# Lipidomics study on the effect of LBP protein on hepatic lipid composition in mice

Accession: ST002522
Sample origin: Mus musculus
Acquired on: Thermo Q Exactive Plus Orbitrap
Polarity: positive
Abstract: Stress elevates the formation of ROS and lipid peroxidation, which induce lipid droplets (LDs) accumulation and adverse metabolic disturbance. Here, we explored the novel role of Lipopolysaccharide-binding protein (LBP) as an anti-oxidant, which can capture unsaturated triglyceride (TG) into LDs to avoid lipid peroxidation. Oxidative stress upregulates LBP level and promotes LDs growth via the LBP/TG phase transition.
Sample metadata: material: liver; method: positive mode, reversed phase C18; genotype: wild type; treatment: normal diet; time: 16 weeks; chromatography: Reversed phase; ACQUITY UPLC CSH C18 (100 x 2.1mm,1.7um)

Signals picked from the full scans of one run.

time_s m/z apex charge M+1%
577 832.5857 6.6e6 1 48
577 818.5699 3.1e6 1 54
578 772.5883 7.4e6 1 47
578 794.5697 1.7e6 1 51
579 742.5413 2.6e7 1 45
579 764.5235 5.9e6 1 43
579 786.5057 2.0e6 1 41
584 876.8046 3.2e6 1 60
584 874.7898 2.8e6 1 57
585 768.5939 4.9e6 1 50
588 794.6098 6.2e6 1 53
588 766.5421 5.3e6 1 48
589 772.5887 1.9e7 1 48
589 794.5703 3.3e6 1 52
592 834.6041 2.1e8 1 54
592 856.5858 3.5e7 1 53
592 810.6041 1.2e7 1 50
592 876.8034 7.1e6 1 56
592 874.7889 6.0e6 1 64
592 742.5419 5.7e6 1 44
592 798.6041 2.6e6 1 48
592 857.0878 2.5e6 1 25
592 906.6099 2.3e6 1 54
592 902.8195 2.0e6 1 58
592 832.5872 2.0e6 1 54
592 872.7728 1.9e6 1 56
592 900.8041 1.9e6 1 66
592 629.5539 1.8e6 1 47
592 848.7734 1.6e6 1 59
593 860.6197 5.9e6 1 57
593 872.5599 3.9e6 1 60
593 924.5736 3.8e6 1 55
593 208.6478 2.5e6 2 14
596 724.5311 6.8e6 1 46
596 746.5133 1.9e6 1 40
597 754.5418 3.7e6 1 42
597 768.5570 3.4e6 - -
597 744.5936 1.7e6 1 45
599 750.5466 2.2e6 1 46
599 687.4996 2.0e6 1 48
601 876.8044 2.9e6 1 60
601 874.7895 2.6e6 1 52
603 734.5730 1.3e8 1 45
603 756.5551 2.2e7 1 44
603 824.5427 4.1e6 1 42
603 772.5285 3.1e6 1 41
604 769.5616 2.4e6 2 80
606 731.6100 8.0e6 1 46
606 753.5918 1.7e6 - -
607 850.5580 5.9e6 1 53
607 798.5437 5.2e6 1 47
607 798.6044 2.8e6 1 54
608 782.5699 6.5e7 1 45
608 1542.1494 1.1e7 1 104
608 610.1871 1.0e7 1 59
608 783.0714 6.0e6 1 17
608 1162.3617 4.4e6 2 163
608 771.5777 3.3e6 2 120
608 1532.1548 3.3e6 - -
608 1201.8337 1.7e6 2 74
608 1151.3680 1.7e6 - -
610 760.5881 1.4e9 1 46
610 1520.1674 4.1e7 1 91
610 779.5599 1.8e6 2 70
610 1568.1591 1.5e6 - -
611 1552.1342 3.5e6 1 103
611 1592.1656 3.4e6 1 92
611 1546.1805 3.0e6 1 45
611 1188.3712 2.0e6 - -
612 792.5570 3.8e7 1 55
612 1570.1832 1.7e7 1 99
612 807.5780 2.2e6 2 90
613 810.6037 6.6e8 1 51
613 836.6195 2.4e7 1 55
613 1620.1994 1.0e7 1 85
613 202.6476 7.3e6 2 13
613 202.6536 4.2e6 2 15
613 202.8983 3.7e6 - -
613 814.5381 3.0e6 1 58
613 1602.1504 2.7e6 1 96
613 202.9044 2.0e6 - -
613 1596.1997 2.0e6 1 117
615 832.5858 3.6e7 1 51
615 848.5597 3.3e6 1 55
615 301.5426 2.8e6 - -
615 833.0874 2.2e6 - -
615 1642.1816 2.0e6 1 100
616 900.5731 2.8e6 1 54
616 858.6016 2.0e6 1 47
619 494.5681 1.5e7 1 37
620 876.8046 4.4e6 1 54
620 874.7891 3.5e6 1 55
620 560.5036 3.4e6 1 38
621 538.5218 2.9e6 1 35
621 520.5114 1.7e6 1 41
623 876.5737 7.3e6 1 51
624 824.5598 5.8e6 1 52
625 786.6042 1.0e9 1 49
625 808.5857 6.9e7 1 50
625 812.6191 3.3e7 1 54
625 1572.1999 2.4e7 1 93
625 1594.1816 8.1e6 1 107
625 809.0872 6.7e6 1 21
625 1201.3855 5.0e6 2 118
625 1594.6820 3.0e6 2 290
625 797.5926 2.9e6 2 151
625 1597.1949 2.3e6 1 87
625 1584.1902 1.8e6 1 51
625 805.5777 1.8e6 2 77
625 1190.8952 1.7e6 - -
627 663.4572 2.2e7 1 47
627 764.5778 1.4e7 1 52
627 708.5157 9.6e6 1 46
627 680.4838 9.5e6 1 46
627 750.5623 8.3e6 1 51
627 848.6184 1.9e6 1 63
628 685.4390 1.7e6 1 55
629 740.5235 1.7e6 1 44
630 718.5417 8.9e6 1 42
630 876.8040 2.9e6 - -
630 874.7887 2.3e6 1 67
633 768.5571 2.3e8 1 49
633 790.5385 2.5e7 1 49
633 1536.1055 1.2e7 1 97
633 794.5726 5.6e6 1 49
633 1558.0870 4.6e6 1 112
633 806.5119 2.5e6 1 50
633 627.5382 2.0e6 - -
633 869.6774 1.8e6 1 45
633 775.6064 1.6e6 1 25
635 824.6197 2.4e6 1 54
635 796.6249 1.5e6 1 52
636 812.5206 3.7e6 1 43
639 639.4993 5.1e6 1 41
639 634.5441 3.0e6 1 40
639 655.4733 1.7e6 1 47
640 836.6184 9.4e6 1 50
640 858.6020 2.1e6 1 57
640 1482.9102 2.0e6 1 81
640 1504.8919 1.6e6 1 88
643 812.6198 8.0e7 1 52
643 834.6017 1.8e7 1 51
643 850.5759 2.2e6 1 57
643 902.5897 1.6e6 1 54
644 1456.8942 4.0e6 1 76
646 744.5572 3.2e7 1 48
646 774.6040 8.7e6 1 44
646 766.5393 7.6e6 1 45
646 1478.8759 3.6e6 1 79
646 796.5859 2.2e6 1 41
646 776.5623 2.2e6 1 48
646 788.5211 2.1e6 1 44
647 720.5938 4.7e6 1 45
647 800.6200 3.1e6 1 45
647 752.5624 1.8e6 1 46
648 876.8042 4.3e6 1 61
648 874.7894 3.4e6 1 65
648 824.6198 3.3e6 1 54
651 746.6096 5.5e6 1 48
654 663.5001 2.5e6 1 42
654 876.8057 1.9e6 1 59
654 874.7903 1.6e6 1 56
661 800.6205 5.3e6 1 48
661 794.5734 2.0e6 1 51
662 770.5733 5.3e6 1 49
662 838.6362 2.9e6 1 52
662 862.6363 2.1e6 1 58
664 792.5555 1.6e6 1 51
665 812.6203 3.1e6 1 52
665 876.8047 2.4e6 1 59
665 874.7898 2.0e6 1 60
668 684.2069 1.1e7 1 67
668 752.5631 3.2e6 1 47
668 782.5733 1.8e6 1 52
675 762.6047 1.1e7 1 47
675 784.5872 2.1e6 1 46
676 785.6574 7.0e6 1 51
676 639.4994 3.3e6 1 45
676 634.5440 1.9e6 1 39
678 807.6387 2.1e6 1 52
679 759.6410 5.8e6 1 47
679 781.6241 2.0e6 1 45
680 788.6199 1.3e8 1 50
680 810.6016 2.8e7 1 51
680 878.5897 4.4e6 1 55
680 826.5755 3.2e6 1 41
680 811.1031 1.8e6 1 19
682 838.6355 5.7e6 1 56
682 796.5870 1.6e6 1 56
685 811.6720 6.0e6 1 50
685 833.6544 1.8e6 1 53
685 876.8049 1.7e6 - -
689 785.6576 2.4e6 1 47
690 522.6001 1.0e7 1 40
692 615.4993 8.4e6 1 41
692 631.4734 2.4e6 1 40
693 610.5442 2.9e6 1 42
694 814.6360 1.0e7 1 53
696 836.6181 1.6e6 1 47
697 641.5150 9.1e6 1 44
